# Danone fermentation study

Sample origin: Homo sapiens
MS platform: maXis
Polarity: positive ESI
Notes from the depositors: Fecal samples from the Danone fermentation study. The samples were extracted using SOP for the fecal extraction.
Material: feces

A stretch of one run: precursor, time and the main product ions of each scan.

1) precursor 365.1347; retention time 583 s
m/z,Intensity
90.9768,10
91.9795,1
129.9864,2
158.9649,10
159.9753,1
161.0246,1
162.9973,1
163.0779,1
202.9515,1
220.1393,1
226.9036,1
226.9497,17
227.9623,3
231.0589,1
243.0988,1
243.9792,1
298.9637,1
327.1472,1
362.2405,1
363.2478,4
363.3024,1
365.1344,100

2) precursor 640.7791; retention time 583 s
m/z,Intensity
81.0328,20
117.0922,28
158.9666,20
175.1345,20
226.9519,21
267.8529,20
336.9261,19
337.1026,19
351.2325,19
438.2885,25
467.3106,22
505.3356,19
637.1873,63
637.4363,51
637.6817,31
637.7559,34
637.9357,37
638.0941,100
638.1959,35
638.4276,100
638.7610,83
639.1025,32

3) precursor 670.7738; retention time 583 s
m/z,Intensity
90.9767,8
158.9633,13
175.0388,5
186.1269,4
214.1440,4
226.9522,22
227.9533,5
330.4018,4
546.6882,5
646.9230,5
647.4399,16
647.7642,9
648.1034,75
648.4451,100
648.7800,61
649.1162,26
649.4440,5
649.7899,4
651.7839,5
652.7811,4
667.4464,7
667.7821,6

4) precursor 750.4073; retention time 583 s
m/z,Intensity
158.9620,10
200.9496,5
216.9162,6
226.9486,16
301.0258,6
447.1479,6
487.1707,8
654.3348,7
655.3144,6
693.3570,18
694.3497,14
695.2430,6
695.3528,9
709.3015,7
709.3831,100
710.3862,56
711.3835,90
712.3749,25
713.3967,18
747.4825,16
748.4713,9
748.4905,10

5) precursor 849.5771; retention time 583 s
m/z,Intensity
90.9762,8
158.9633,8
216.9265,10
226.9497,43
320.8724,8
395.8552,7
430.9107,7
592.8262,9
784.5510,11
806.5176,10
807.5472,12
814.5424,17
816.0590,11
826.8552,8
827.5635,8
835.0281,8
837.8499,8
845.8391,7
846.0788,10
846.2863,8
847.1010,20
849.5721,100

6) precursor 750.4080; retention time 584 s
m/z,Intensity
90.9746,4
158.9629,4
216.9202,4
219.0933,5
226.9535,7
331.1395,4
333.0732,4
362.9221,3
447.9048,5
578.5209,3
693.3408,8
694.3650,5
695.3415,5
709.3819,100
710.3057,4
710.3842,58
711.3826,57
712.3821,17
725.1489,3
747.4875,12
748.4829,4
748.5241,11

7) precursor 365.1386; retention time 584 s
m/z,Intensity
90.9763,12
149.0563,1
158.9221,1
158.9627,7
159.9390,1
159.9709,1
160.0296,1
162.9981,2
164.0025,1
182.8960,2
185.8936,1
226.9507,11
227.0862,1
228.9553,1
250.8825,1
263.1489,1
265.0834,1
299.1161,1
362.2461,1
363.1537,1
363.2460,4
365.1367,100

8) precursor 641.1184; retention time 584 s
m/z,Intensity
81.0325,33
175.1318,33
226.9534,22
229.1509,21
244.1631,25
247.8320,26
267.1794,18
298.9719,30
302.2045,19
380.2482,17
409.2678,34
439.2944,22
467.3058,23
505.2957,28
564.3878,17
636.9827,19
637.9430,28
638.0964,100
638.4278,60
638.7656,61
639.0987,34
639.4223,37

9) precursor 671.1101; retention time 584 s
m/z,Intensity
158.9663,10
226.9504,26
227.9547,10
243.9471,4
362.9285,9
430.9199,7
431.9366,5
634.9107,4
647.4442,7
647.7024,4
647.7740,9
648.1096,93
648.4437,100
648.7844,49
648.8895,5
649.1135,37
649.2369,6
649.4456,24
649.7834,11
667.4603,10
668.4625,6
669.4333,65

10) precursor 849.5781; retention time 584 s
m/z,Intensity
87.0422,5
184.8894,4
226.9530,20
235.1712,5
362.9263,4
447.9008,5
601.3987,5
647.3232,4
648.4368,5
702.4920,4
797.5583,5
805.5398,10
814.5827,6
822.9113,4
826.5785,11
827.0640,7
827.2549,5
845.5773,7
846.0504,6
846.0970,8
847.5967,9
849.5765,100

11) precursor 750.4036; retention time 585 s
m/z,Intensity
226.9511,10
243.9398,2
353.2350,2
430.9077,3
471.1503,3
648.4369,3
655.2976,2
693.3478,6
694.3488,5
695.3379,5
696.3536,3
709.2539,3
709.3806,100
710.3813,45
711.2594,2
711.3230,5
711.3814,44
712.3822,23
713.3823,4
725.1404,3
747.4858,9
748.5170,3

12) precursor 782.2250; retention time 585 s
m/z,Intensity
87.0452,22
117.0905,27
175.1327,23
226.9489,61
389.2451,30
438.2851,31
496.8409,37
525.3553,46
583.3967,28
621.4111,27
763.8377,30
779.0458,25
779.5254,67
779.6026,25
780.5402,36
782.2229,100

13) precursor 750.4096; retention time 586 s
m/z,Intensity
90.9760,4
158.9601,3
226.9505,8
317.0513,2
331.1440,4
362.9315,2
387.2115,2
430.9141,5
446.8947,2
487.1864,3
653.3091,2
693.3478,12
694.3575,5
695.3531,4
709.3821,100
710.3845,49
711.3780,44
712.3828,19
713.3867,5
747.4837,2
747.7982,2
750.4089,3

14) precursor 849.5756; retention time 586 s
m/z,Intensity
158.9620,6
184.8887,9
216.9204,9
226.9461,17
243.9435,8
336.9197,5
372.8644,6
498.9086,5
783.5280,7
784.2169,6
797.5742,7
798.0604,7
805.5389,5
814.5250,12
815.0327,6
826.5725,21
827.0668,13
827.5678,7
828.0577,5
845.5848,10
847.1021,7
849.5729,100

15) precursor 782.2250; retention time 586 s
m/z,Intensity
99.0826,31
213.1063,37
226.9518,99
243.9403,35
325.2285,35
467.3094,69
467.8180,33
496.3347,48
505.3379,51
554.3699,55
583.4061,32
679.4532,37
737.5049,66
778.5215,30
779.5326,90
780.4527,38
780.5126,35
782.2200,100

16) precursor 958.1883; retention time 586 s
m/z,Intensity
158.9622,39
226.9512,100
243.9391,29
362.9333,43
447.2915,31
563.3798,35
621.4177,38
622.4125,24
651.8680,24
679.4631,43
737.5098,66
783.8737,22
795.5411,54
796.5609,31
853.5786,24
858.5447,22
912.6144,30
936.6316,95
937.1390,45
937.5889,25
937.6359,43
938.6331,23

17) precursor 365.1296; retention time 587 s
m/z,Intensity
90.9765,79
115.8568,5
124.0972,4
129.9899,4
158.9652,85
176.9734,4
184.8923,8
185.8844,3
226.9200,5
226.9514,100
238.1125,3
243.0961,4
251.9505,3
298.9715,3
357.7880,3
363.2465,17

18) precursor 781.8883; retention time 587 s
m/z,Intensity
81.0313,33
87.0454,38
158.9623,43
177.1186,37
226.9506,100
389.2506,48
438.2891,41
487.3282,40
525.3431,67
554.3807,41
583.3904,38
737.4905,45
768.3365,36
776.8807,72
777.5449,34
779.0408,33
779.5282,37
779.6498,34
781.8895,50

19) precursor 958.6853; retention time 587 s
m/z,Intensity
87.0449,42
117.0908,21
158.9623,28
226.9498,81
503.3177,18
561.3417,30
621.4117,49
679.4561,19
737.4911,39
795.5388,25
873.0854,19
879.0970,19
907.6295,28
908.6207,35
911.6320,24
936.6349,100
937.1486,81
937.6404,53
938.1407,29
955.6021,25
957.1658,38
958.6964,91

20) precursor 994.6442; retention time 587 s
m/z,Intensity
184.8819,6
185.8888,8
226.9526,51
243.9423,6
331.1888,5
337.1037,15
362.9382,9
366.1359,5
719.8445,5
908.9913,5
959.6420,29
960.1511,41
960.6677,100
961.0328,5
961.1650,64
961.6710,72
962.1815,26
962.6834,6
990.1802,7
990.6856,12
991.1884,5
991.6839,6

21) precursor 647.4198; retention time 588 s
m/z,Intensity
87.0442,5
99.0826,6
117.0890,5
233.1764,6
247.8308,5
273.1847,5
286.8569,5
325.2162,4
331.2207,5
337.1020,30
389.2556,7
438.2838,7
447.2909,5
487.3227,5
621.4164,6
643.8054,5
647.4254,100

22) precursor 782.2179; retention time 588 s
m/z,Intensity
226.9518,42
248.1254,17
273.1672,16
305.8647,16
389.2525,22
447.2896,23
467.3091,30
503.3074,28
505.3273,24
603.4185,16
621.4191,28
648.7883,17
738.4957,33
764.2073,17
778.5452,21
779.5158,25
779.5676,16
780.4931,26
782.2223,100

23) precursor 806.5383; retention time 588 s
m/z,Intensity
150.1278,6
158.9610,12
181.9577,4
226.9499,42
298.9731,4
362.9285,6
430.9126,15
498.9041,11
735.4814,4
783.1844,15
783.5374,61
783.8768,100
784.0980,4
784.2087,47
784.5419,30
784.8798,5
787.0981,4
790.7731,4
802.8802,7
803.2217,5
803.5609,10
806.5400,7

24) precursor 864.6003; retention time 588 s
m/z,Intensity
158.9636,21
184.8895,7
200.9434,8
216.9193,10
226.9524,47
227.0191,8
430.9053,19
556.8418,8
783.8713,11
784.1951,13
841.5760,8
841.9215,36
842.2190,8
842.2524,17
842.5719,12
853.7744,7
860.2473,20
860.5945,39
860.9211,57
861.2476,20
861.5908,16
864.5967,100

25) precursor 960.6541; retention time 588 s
m/z,Intensity
226.9483,2
302.2093,1
329.1937,1
498.9114,1
621.4153,1
679.4493,1
719.4812,1
737.5077,1
913.6368,1
936.6269,2
937.1359,4
937.6392,2
938.1393,1
953.3525,1
957.1606,2
957.3061,1
957.6735,5
958.1794,4
958.3318,1
958.6177,1
958.6915,4
960.6611,100

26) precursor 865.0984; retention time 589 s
m/z,Intensity
90.9777,9
216.9224,11
226.9512,100
362.9262,21
566.8854,9
634.8848,8
646.9336,8
658.7913,9
841.5815,31
841.9207,30
842.2508,21
860.5837,9
860.9182,19
861.1733,10
861.2560,20
861.5920,23
862.2617,15
862.6207,12
863.1064,10
863.2676,9
863.5719,25
865.0947,93

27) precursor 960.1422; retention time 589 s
m/z,Intensity
87.0451,1
90.9760,1
158.9595,1
226.9536,3
329.1928,1
337.1071,1
660.4516,1
737.4890,1
853.6122,1
911.6393,1
930.6220,1
931.1572,1
936.6406,5
937.1431,6
937.6388,2
938.1526,1
956.9964,1
957.1630,7
957.6705,6
958.1025,1
958.1815,8
960.1439,100

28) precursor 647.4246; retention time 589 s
m/z,Intensity
87.0445,3
117.0903,4
175.1343,5
215.1454,5
271.1433,3
325.2187,4
329.1972,3
331.2087,4
337.1037,27
338.1049,3
389.2505,3
496.3451,3
505.3328,3
563.3693,4
621.4135,4
647.4261,100

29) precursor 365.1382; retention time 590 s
m/z,Intensity
89.9620,1
90.9761,19
158.9258,1
158.9446,1
158.9659,13
160.9434,1
163.0013,1
184.8841,1
189.0923,1
226.9524,18
228.9612,1
229.9600,1
235.1360,1
243.0999,2
252.8760,1
295.0833,1
321.1200,1
356.7681,1
362.1928,1
362.2487,1
363.2503,2
365.1350,100

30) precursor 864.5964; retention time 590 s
m/z,Intensity
87.0431,6
158.9635,16
216.9259,9
226.9517,32
252.8745,6
362.9171,13
430.9110,8
462.8455,6
783.8707,8
784.5399,10
841.5749,7
841.9174,38
842.2459,13
842.5787,9
860.2480,21
860.5744,15
860.9230,25
861.2650,14
861.5850,9
861.9160,11
862.6002,10
864.5965,100
